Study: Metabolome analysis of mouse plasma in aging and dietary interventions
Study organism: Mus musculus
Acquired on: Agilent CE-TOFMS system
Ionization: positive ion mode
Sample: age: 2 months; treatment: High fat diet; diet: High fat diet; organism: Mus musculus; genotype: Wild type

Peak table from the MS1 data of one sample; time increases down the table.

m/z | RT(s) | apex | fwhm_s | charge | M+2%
66.851 | 1192 | 3.5e3 | 6 | - | -
135.002 | 1192 | 5.3e3 | 5 | - | -
117.010 | 1192 | 2.8e3 | 11 | - | -
183.211 | 1192 | 2.7e3 | 171 | - | -
204.032 | 1194 | 2.6e3 | 9 | - | -
66.418 | 1196 | 5.7e3 | 6 | - | -
66.028 | 1197 | 9.0e3 | 9 | - | -
97.202 | 1197 | 2.5e3 | 6 | - | -
116.997 | 1198 | 5.5e3 | 15 | - | -
165.063 | 1198 | 3.5e3 | 16 | - | -
66.389 | 1199 | 6.3e3 | 8 | - | -
66.822 | 1199 | 3.7e3 | 5 | - | -
457.353 | 1199 | 2.9e3 | 47 | - | -
135.022 | 1200 | 2.6e3 | 6 | - | -
66.785 | 1200 | 3.8e3 | 5 | - | -
66.926 | 1200 | 3.2e3 | 3 | - | -
162.991 | 1202 | 5.8e3 | 69 | - | -
66.898 | 1202 | 3.3e3 | 5 | - | -
66.324 | 1203 | 6.5e3 | 7 | - | -
162.995 | 1203 | 3.7e3 | 13 | - | -
107.072 | 1204 | 3.7e3 | 15 | - | -
132.066 | 1206 | 4.9e3 | 7 | - | -
165.058 | 1206 | 3.0e3 | 9 | - | -
297.245 | 1206 | 2.9e3 | 25 | - | -
83.149 | 1206 | 2.8e3 | 18 | - | -
66.969 | 1206 | 3.5e3 | 10 | - | -
51.106 | 1208 | 2.6e3 | 45 | - | -
66.502 | 1209 | 5.2e3 | 5 | - | -
68.998 | 1210 | 5.5e3 | 39 | - | -
425.219 | 1210 | 6.4e3 | 13 | - | -
151.095 | 1210 | 4.3e3 | 7 | - | -
66.319 | 1211 | 6.8e3 | 5 | - | -
165.063 | 1211 | 3.3e3 | 7 | - | -
65.972 | 1212 | 8.9e3 | 5 | - | -
68.020 | 1212 | 4.0e3 | 37 | - | -
66.945 | 1213 | 3.2e3 | 5 | - | -
107.069 | 1214 | 3.8e3 | 11 | - | -
117.010 | 1214 | 2.8e3 | 11 | - | -
66.029 | 1215 | 8.5e3 | 3 | - | -
134.997 | 1215 | 3.9e3 | 7 | - | -
65.996 | 1216 | 9.1e3 | 12 | - | -
135.002 | 1216 | 5.3e3 | 8 | - | -
297.239 | 1216 | 2.7e3 | 23 | - | -
87.081 | 1216 | 2.6e3 | 16 | - | -
66.343 | 1218 | 6.3e3 | 9 | - | -
97.211 | 1218 | 2.7e3 | 8 | - | -
151.089 | 1218 | 4.1e3 | 79 | - | -
68.996 | 1219 | 5.3e3 | 5 | - | -
307.087 | 1220 | 5.9e3 | 8 | 1 | -
116.986 | 1220 | 4.7e3 | 13 | - | -
66.371 | 1221 | 6.3e3 | 6 | - | -
385.291 | 1221 | 2.6e3 | 31 | - | -
297.245 | 1222 | 2.7e3 | 9 | - | -
83.149 | 1222 | 2.8e3 | 11 | - | -
165.063 | 1227 | 3.4e3 | 10 | - | -
84.961 | 1227 | 3.1e3 | 66 | - | -
134.997 | 1228 | 4.6e3 | 7 | - | -
66.898 | 1228 | 3.5e3 | 5 | - | -
297.239 | 1228 | 2.7e3 | 6 | - | -
65.836 | 1228 | 1.1e4 | 4 | - | -
66.502 | 1230 | 5.1e3 | 9 | - | -
107.073 | 1230 | 3.4e3 | 11 | - | -
75.082 | 1230 | 5.8e3 | 7 | - | -
66.540 | 1232 | 5.0e3 | 5 | - | -
162.995 | 1232 | 3.8e3 | 9 | - | -
67.021 | 1232 | 3.2e3 | 10 | - | -
135.002 | 1232 | 5.0e3 | 11 | - | -
87.080 | 1234 | 2.5e3 | 9 | - | -
66.587 | 1236 | 4.5e3 | 5 | - | -
64.017 | 1236 | 4.2e3 | 102 | - | -
66.019 | 1237 | 8.8e3 | 5 | - | -
117.010 | 1238 | 3.1e3 | 14 | - | -
67.295 | 1238 | 2.7e3 | 4 | - | -
153.030 | 1239 | 6.8e3 | 111 | - | -
425.213 | 1240 | 6.4e3 | 11 | 1 | -
74.136 | 1240 | 2.6e3 | 4 | - | -
83.149 | 1240 | 2.8e3 | 13 | - | -
162.991 | 1242 | 4.5e3 | 9 | - | -
66.028 | 1242 | 8.6e3 | 5 | - | -
457.346 | 1243 | 2.6e3 | 5 | - | -
66.964 | 1244 | 3.3e3 | 8 | - | -
66.277 | 1246 | 7.1e3 | 5 | - | -
457.353 | 1246 | 3.0e3 | 48 | - | -
66.315 | 1246 | 6.8e3 | 7 | - | -
162.995 | 1248 | 3.7e3 | 3 | - | -
135.002 | 1250 | 4.9e3 | 11 | - | -
377.330 | 1250 | 3.6e3 | 19 | - | -
83.149 | 1250 | 2.9e3 | 26 | - | -
369.295 | 1251 | 4.1e3 | 5 | - | -
68.019 | 1251 | 4.0e3 | 21 | - | -
165.059 | 1251 | 3.2e3 | 8 | - | -
425.213 | 1252 | 6.4e3 | 7 | - | -
97.171 | 1253 | 6.6e3 | 122 | - | -
66.024 | 1255 | 8.6e3 | 12 | - | -
66.794 | 1255 | 3.8e3 | 5 | - | -
51.106 | 1256 | 2.5e3 | 23 | - | -
165.059 | 1258 | 3.2e3 | 5 | - | -
66.648 | 1259 | 4.4e3 | 5 | - | -
117.010 | 1259 | 2.9e3 | 9 | - | -
65.996 | 1261 | 9.3e3 | 7 | - | -
74.136 | 1261 | 2.5e3 | 4 | - | -
425.213 | 1262 | 6.4e3 | 5 | - | -
66.300 | 1263 | 6.8e3 | 3 | - | -
134.997 | 1263 | 4.9e3 | 7 | - | -
87.080 | 1266 | 2.7e3 | 23 | - | -
425.220 | 1266 | 6.5e3 | 4 | - | -
107.069 | 1266 | 3.7e3 | 6 | - | -
116.986 | 1268 | 4.9e3 | 43 | - | -
66.775 | 1268 | 3.9e3 | 5 | - | -
66.889 | 1268 | 3.5e3 | 5 | - | -
66.983 | 1268 | 3.3e3 | 5 | - | -
162.991 | 1269 | 4.4e3 | 24 | - | -
64.979 | 1270 | 2.7e3 | 11 | - | -
66.851 | 1272 | 3.5e3 | 5 | - | -
297.239 | 1273 | 2.9e3 | 35 | - | -
66.898 | 1274 | 3.4e3 | 7 | - | -
162.995 | 1274 | 3.1e3 | 5 | - | -
93.052 | 1274 | 2.6e3 | 65 | - | -
135.002 | 1274 | 5.3e3 | 9 | - | -
165.059 | 1274 | 3.4e3 | 11 | - | -
84.963 | 1274 | 2.6e3 | 27 | - | -
425.213 | 1275 | 6.9e3 | 21 | - | -
116.996 | 1275 | 5.7e3 | 6 | - | -
67.186 | 1276 | 3.1e3 | 5 | - | -
67.304 | 1277 | 2.7e3 | 5 | - | -
66.512 | 1278 | 5.1e3 | 4 | - | -
67.162 | 1278 | 3.4e3 | 6 | - | -
66.484 | 1278 | 5.6e3 | 6 | - | -
66.719 | 1280 | 4.3e3 | 4 | - | -
107.073 | 1280 | 3.7e3 | 18 | - | -
83.149 | 1280 | 3.0e3 | 7 | - | -
385.291 | 1280 | 2.7e3 | 46 | - | -
66.663 | 1282 | 4.2e3 | 11 | - | -
68.019 | 1282 | 4.0e3 | 11 | - | -
97.202 | 1283 | 2.5e3 | 3 | - | -
66.024 | 1284 | 8.8e3 | 15 | - | -
66.319 | 1284 | 6.7e3 | 11 | - | -
153.030 | 1286 | 6.5e3 | 67 | - | -
75.079 | 1286 | 5.9e3 | 119 | - | -
116.986 | 1286 | 5.5e3 | 14 | - | -
66.587 | 1286 | 4.9e3 | 7 | - | -
165.063 | 1286 | 3.3e3 | 6 | 1 | -
297.246 | 1286 | 2.6e3 | 3 | - | -
116.996 | 1287 | 5.2e3 | 18 | - | -
162.991 | 1287 | 4.5e3 | 27 | - | -
182.038 | 1288 | 3.2e3 | 43 | - | -
66.997 | 1289 | 3.1e3 | 11 | - | -
134.997 | 1294 | 4.8e3 | 11 | - | -
151.095 | 1294 | 3.5e3 | 4 | - | -
66.879 | 1295 | 3.4e3 | 6 | - | -
65.874 | 1297 | 1.1e4 | 8 | - | -
297.239 | 1298 | 3.1e3 | 27 | - | -
65.968 | 1298 | 9.0e3 | 4 | - | -
66.230 | 1298 | 8.5e3 | 7 | - | -
66.681 | 1302 | 4.1e3 | 7 | - | -
51.106 | 1302 | 2.8e3 | 61 | - | -
66.978 | 1303 | 3.3e3 | 8 | - | -
66.029 | 1305 | 8.6e3 | 13 | - | -
66.531 | 1305 | 5.1e3 | 12 | - | -
87.080 | 1306 | 2.6e3 | 38 | - | -
162.991 | 1306 | 6.6e3 | 3 | - | -
165.059 | 1306 | 4.5e3 | 18 | - | -
84.961 | 1306 | 3.7e3 | 11 | - | -
111.995 | 1306 | 2.7e3 | 32 | - | -
165.063 | 1308 | 3.4e3 | 10 | - | -
67.342 | 1309 | 2.6e3 | 7 | - | -
67.181 | 1310 | 3.3e3 | 6 | - | -
297.246 | 1310 | 2.8e3 | 6 | - | -
83.149 | 1310 | 2.8e3 | 15 | - | -
64.020 | 1312 | 3.7e3 | 4 | - | -
66.253 | 1313 | 8.4e3 | 9 | - | -
66.333 | 1314 | 6.6e3 | 5 | - | -
68.019 | 1314 | 4.3e3 | 25 | - | -
97.203 | 1314 | 2.7e3 | 12 | - | -
67.285 | 1315 | 2.7e3 | 9 | - | -
135.002 | 1316 | 5.2e3 | 6 | - | -
425.220 | 1318 | 6.6e3 | 12 | - | -
487.359 | 1318 | 3.6e3 | 1545 | - | -
116.991 | 1320 | 5.0e3 | 7 | - | -
107.069 | 1320 | 4.2e3 | 4 | - | -
162.991 | 1320 | 3.8e3 | 11 | - | -
457.353 | 1320 | 2.8e3 | 8 | - | -
84.959 | 1320 | 2.6e3 | 8 | - | -
66.611 | 1320 | 4.7e3 | 7 | - | -
66.794 | 1320 | 3.8e3 | 7 | - | -
66.936 | 1320 | 3.2e3 | 6 | - | -
66.371 | 1321 | 6.1e3 | 6 | - | -
385.291 | 1321 | 2.6e3 | 45 | 1 | -
65.921 | 1322 | 9.7e3 | 9 | - | -
66.634 | 1323 | 4.4e3 | 5 | - | -
425.213 | 1325 | 6.6e3 | 12 | - | -
68.020 | 1325 | 4.0e3 | 8 | - | -
66.535 | 1326 | 5.0e3 | 3 | - | -
165.059 | 1326 | 3.6e3 | 27 | - | -
66.615 | 1327 | 4.4e3 | 6 | - | -
107.069 | 1327 | 3.8e3 | 4 | - | -
87.080 | 1327 | 2.7e3 | 34 | - | -
68.998 | 1328 | 5.7e3 | 118 | - | -
182.038 | 1328 | 3.0e3 | 8 | - | -
179.027 | 1328 | 2.5e3 | 213 | - | -
64.980 | 1329 | 2.7e3 | 8 | - | -
135.002 | 1330 | 5.8e3 | 9 | - | -
297.239 | 1330 | 2.8e3 | 15 | - | -
66.799 | 1331 | 3.8e3 | 4 | - | -
66.024 | 1332 | 8.9e3 | 5 | - | -
66.437 | 1332 | 6.0e3 | 6 | - | -
116.986 | 1333 | 4.7e3 | 13 | - | -
67.266 | 1334 | 2.7e3 | 7 | - | -
68.068 | 1334 | 2.7e3 | 5 | - | -
162.991 | 1334 | 4.3e3 | 19 | - | -
117.010 | 1334 | 2.9e3 | 11 | - | -
93.051 | 1335 | 2.6e3 | 33 | - | -
65.897 | 1336 | 1.0e4 | 7 | - | -
66.230 | 1336 | 8.1e3 | 9 | - | -
66.884 | 1336 | 3.5e3 | 6 | - | -
66.281 | 1340 | 7.4e3 | 4 | - | -
66.983 | 1340 | 3.2e3 | 7 | - | -
182.033 | 1340 | 3.0e3 | 5 | - | -
65.841 | 1341 | 1.2e4 | 4 | - | -
66.851 | 1342 | 3.5e3 | 5 | - | -
297.239 | 1342 | 2.8e3 | 5 | - | -
151.089 | 1342 | 4.2e3 | 59 | - | -
68.017 | 1343 | 4.3e3 | 6 | - | -
84.962 | 1343 | 2.6e3 | 33 | - | -
66.662 | 1344 | 4.3e3 | 11 | - | -
134.997 | 1344 | 5.6e3 | 11 | - | -
66.907 | 1346 | 3.5e3 | 7 | - | -
67.025 | 1348 | 3.2e3 | 5 | - | -
457.353 | 1348 | 3.1e3 | 26 | - | -
97.211 | 1348 | 2.5e3 | 7 | - | -
135.002 | 1349 | 5.9e3 | 6 | - | -
68.022 | 1349 | 4.3e3 | 22 | - | -
425.220 | 1350 | 6.8e3 | 16 | - | -
69.000 | 1350 | 5.2e3 | 11 | - | -
67.167 | 1350 | 3.5e3 | 5 | - | -
117.009 | 1350 | 2.8e3 | 3 | - | -
64.017 | 1351 | 4.1e3 | 67 | - | -
66.841 | 1352 | 3.5e3 | 7 | - | -
66.253 | 1354 | 8.1e3 | 3 | - | -
107.072 | 1354 | 3.3e3 | 5 | - | -
66.024 | 1354 | 8.9e3 | 7 | - | -
67.171 | 1354 | 3.3e3 | 4 | - | -
66.484 | 1356 | 5.2e3 | 5 | - | -
385.291 | 1356 | 2.8e3 | 82 | - | -
267.228 | 1356 | 2.7e3 | 15 | - | -
457.346 | 1356 | 2.5e3 | 5 | - | -
51.106 | 1357 | 2.7e3 | 93 | - | -
66.455 | 1358 | 5.3e3 | 3 | - | -
67.007 | 1358 | 3.0e3 | 3 | - | -
66.000 | 1359 | 8.7e3 | 7 | - | -
182.038 | 1359 | 2.6e3 | 14 | - | -
66.253 | 1361 | 7.6e3 | 5 | - | -
153.030 | 1362 | 7.1e3 | 91 | - | -
116.997 | 1362 | 4.8e3 | 5 | - | -
457.353 | 1362 | 2.8e3 | 9 | - | -
107.073 | 1363 | 3.9e3 | 18 | - | -
66.865 | 1363 | 3.4e3 | 5 | - | -
425.213 | 1364 | 6.5e3 | 10 | - | -
67.171 | 1365 | 3.5e3 | 8 | - | -
68.998 | 1368 | 5.6e3 | 22 | - | -
182.038 | 1368 | 2.7e3 | 5 | - | -
179.027 | 1368 | 2.6e3 | 153 | - | -
68.018 | 1369 | 3.9e3 | 7 | - | -
67.021 | 1370 | 3.2e3 | 13 | - | -
116.996 | 1370 | 5.1e3 | 11 | - | -
165.063 | 1370 | 3.6e3 | 9 | - | -
162.991 | 1371 | 4.4e3 | 26 | - | -
107.069 | 1371 | 3.6e3 | 7 | - | -
67.266 | 1372 | 2.7e3 | 7 | - | -
65.902 | 1374 | 1.0e4 | 10 | - | -
134.997 | 1376 | 5.9e3 | 39 | - | -
66.728 | 1376 | 4.1e3 | 8 | - | -
165.059 | 1376 | 3.9e3 | 13 | - | -
68.015 | 1376 | 3.7e3 | 6 | - | -
457.346 | 1378 | 2.6e3 | 3 | - | -
67.025 | 1378 | 3.4e3 | 8 | - | -
84.962 | 1378 | 2.9e3 | 17 | - | -
135.022 | 1378 | 2.8e3 | 3 | - | -
107.069 | 1380 | 3.6e3 | 4 | - | -
182.033 | 1380 | 3.1e3 | 25 | - | -
68.076 | 1382 | 2.6e3 | 6 | - | -
66.719 | 1382 | 4.0e3 | 4 | - | -
457.353 | 1384 | 2.8e3 | 25 | - | -
65.982 | 1385 | 9.1e3 | 7 | - | -
66.230 | 1385 | 8.3e3 | 7 | - | -
66.465 | 1385 | 5.5e3 | 10 | - | -
83.149 | 1385 | 3.0e3 | 72 | - | -
135.022 | 1385 | 2.7e3 | 4 | - | -
97.212 | 1386 | 2.6e3 | 7 | - | -
65.897 | 1386 | 1.0e4 | 6 | - | -
425.213 | 1386 | 6.6e3 | 32 | - | -
66.484 | 1386 | 5.3e3 | 11 | - | -
68.023 | 1388 | 4.1e3 | 5 | - | -
66.390 | 1390 | 6.0e3 | 4 | - | -
421.354 | 1390 | 2.7e3 | 501 | - | -
67.030 | 1393 | 3.0e3 | 3 | - | -
66.286 | 1394 | 7.2e3 | 8 | - | -
165.059 | 1395 | 3.4e3 | 13 | - | -
83.149 | 1396 | 3.0e3 | 5 | - | -
297.239 | 1396 | 2.6e3 | 5 | - | -
87.080 | 1397 | 2.7e3 | 53 | - | -
66.230 | 1398 | 7.9e3 | 4 | - | -
107.073 | 1398 | 3.9e3 | 13 | - | -
66.253 | 1399 | 7.6e3 | 5 | - | -
66.973 | 1399 | 3.2e3 | 6 | - | -
67.025 | 1400 | 3.1e3 | 6 | - | -
117.010 | 1402 | 2.9e3 | 17 | - | -
97.171 | 1402 | 8.0e3 | 119 | - | -
116.986 | 1402 | 5.2e3 | 17 | - | -
97.203 | 1402 | 4.8e3 | 8 | - | -
425.221 | 1403 | 7.0e3 | 4 | - | -
66.926 | 1403 | 3.3e3 | 3 | - | -
75.079 | 1404 | 6.1e3 | 49 | - | -
68.015 | 1405 | 3.7e3 | 5 | - | -
64.975 | 1405 | 2.6e3 | 9 | - | -
183.211 | 1406 | 2.7e3 | 61 | - | -
116.996 | 1406 | 6.0e3 | 7 | - | -
162.995 | 1406 | 4.2e3 | 9 | - | -
297.239 | 1406 | 2.8e3 | 5 | 1 | -
457.346 | 1406 | 2.6e3 | 4 | - | -
425.213 | 1410 | 6.6e3 | 12 | - | -
68.021 | 1411 | 3.9e3 | 7 | - | -
197.229 | 1411 | 2.6e3 | 80 | - | -
151.095 | 1412 | 3.6e3 | 19 | - | -
87.082 | 1412 | 2.7e3 | 11 | - | -
67.247 | 1415 | 2.8e3 | 4 | - | -
297.245 | 1415 | 2.7e3 | 9 | - | -
134.997 | 1416 | 5.9e3 | 13 | - | -
116.986 | 1416 | 5.2e3 | 6 | - | -
162.991 | 1416 | 4.1e3 | 57 | - | -
117.010 | 1416 | 3.2e3 | 5 | - | -
165.059 | 1416 | 3.6e3 | 11 | - | -
68.076 | 1416 | 2.9e3 | 7 | - | -
66.535 | 1418 | 5.0e3 | 5 | - | -
135.002 | 1418 | 5.0e3 | 12 | - | -
84.962 | 1418 | 2.8e3 | 27 | - | -
107.073 | 1420 | 3.8e3 | 28 | - | -
66.959 | 1421 | 3.4e3 | 5 | - | -
64.019 | 1422 | 3.7e3 | 7 | - | -
151.089 | 1423 | 4.2e3 | 33 | - | -
68.023 | 1423 | 3.7e3 | 5 | - | -
87.084 | 1423 | 2.7e3 | 5 | - | -
66.206 | 1425 | 9.9e3 | 5 | - | -
66.253 | 1425 | 7.9e3 | 8 | - | -
66.531 | 1426 | 5.1e3 | 10 | - | -
67.021 | 1426 | 3.1e3 | 6 | - | -
66.277 | 1427 | 7.7e3 | 8 | - | -
425.220 | 1427 | 6.8e3 | 16 | - | -
183.216 | 1427 | 2.6e3 | 7 | - | -
66.455 | 1428 | 5.7e3 | 4 | - | -
68.998 | 1429 | 5.7e3 | 19 | - | -
297.239 | 1429 | 2.7e3 | 35 | - | -
64.017 | 1430 | 4.1e3 | 50 | - | -
66.728 | 1430 | 4.1e3 | 7 | - | -
117.010 | 1430 | 3.1e3 | 17 | - | -
84.962 | 1430 | 2.9e3 | 4 | - | -
135.002 | 1432 | 5.8e3 | 6 | - | -
66.992 | 1433 | 3.1e3 | 7 | - | -
69.000 | 1434 | 5.1e3 | 5 | - | -
64.019 | 1434 | 3.7e3 | 11 | - | -
116.986 | 1435 | 5.0e3 | 24 | - | -
67.030 | 1435 | 3.1e3 | 5 | - | -
67.162 | 1436 | 3.4e3 | 6 | - | -
83.149 | 1436 | 3.0e3 | 42 | - | -
97.216 | 1437 | 2.5e3 | 7 | - | -
65.864 | 1438 | 1.1e4 | 5 | - | -
97.202 | 1438 | 2.7e3 | 14 | - | -
65.902 | 1438 | 1.0e4 | 5 | - | -
66.418 | 1438 | 5.8e3 | 5 | - | -
87.080 | 1439 | 2.6e3 | 38 | - | -
165.059 | 1440 | 3.4e3 | 27 | - | -
66.658 | 1441 | 4.2e3 | 6 | - | -
51.105 | 1442 | 2.5e3 | 7 | - | -
66.324 | 1442 | 6.6e3 | 8 | - | -
68.021 | 1443 | 3.9e3 | 9 | - | -
66.024 | 1444 | 8.9e3 | 9 | - | -
67.209 | 1445 | 2.9e3 | 4 | - | -
116.996 | 1446 | 6.1e3 | 7 | - | -
84.962 | 1446 | 2.7e3 | 15 | - | -
135.002 | 1446 | 5.4e3 | 9 | - | -
457.354 | 1447 | 2.6e3 | 4 | - | -
84.077 | 1447 | 2.6e3 | 161 | - | -
66.277 | 1448 | 7.2e3 | 7 | - | -
66.503 | 1448 | 5.1e3 | 7 | - | -
134.997 | 1450 | 5.7e3 | 13 | - | -
97.170 | 1450 | 6.1e3 | 8 | - | -
68.018 | 1450 | 4.0e3 | 4 | - | -
66.404 | 1451 | 6.0e3 | 5 | - | -
64.019 | 1451 | 3.7e3 | 5 | - | -
66.568 | 1452 | 4.7e3 | 10 | - | -
68.075 | 1453 | 2.5e3 | 9 | - | -
107.073 | 1454 | 3.6e3 | 17 | - | -
67.162 | 1454 | 3.4e3 | 3 | - | -
66.502 | 1457 | 5.1e3 | 6 | - | -
116.986 | 1457 | 4.6e3 | 9 | - | -
117.010 | 1458 | 2.9e3 | 8 | - | -
151.089 | 1460 | 4.0e3 | 15 | - | -
65.949 | 1462 | 9.4e3 | 6 | - | -
67.002 | 1462 | 3.1e3 | 5 | - | -
135.002 | 1463 | 5.7e3 | 17 | - | -
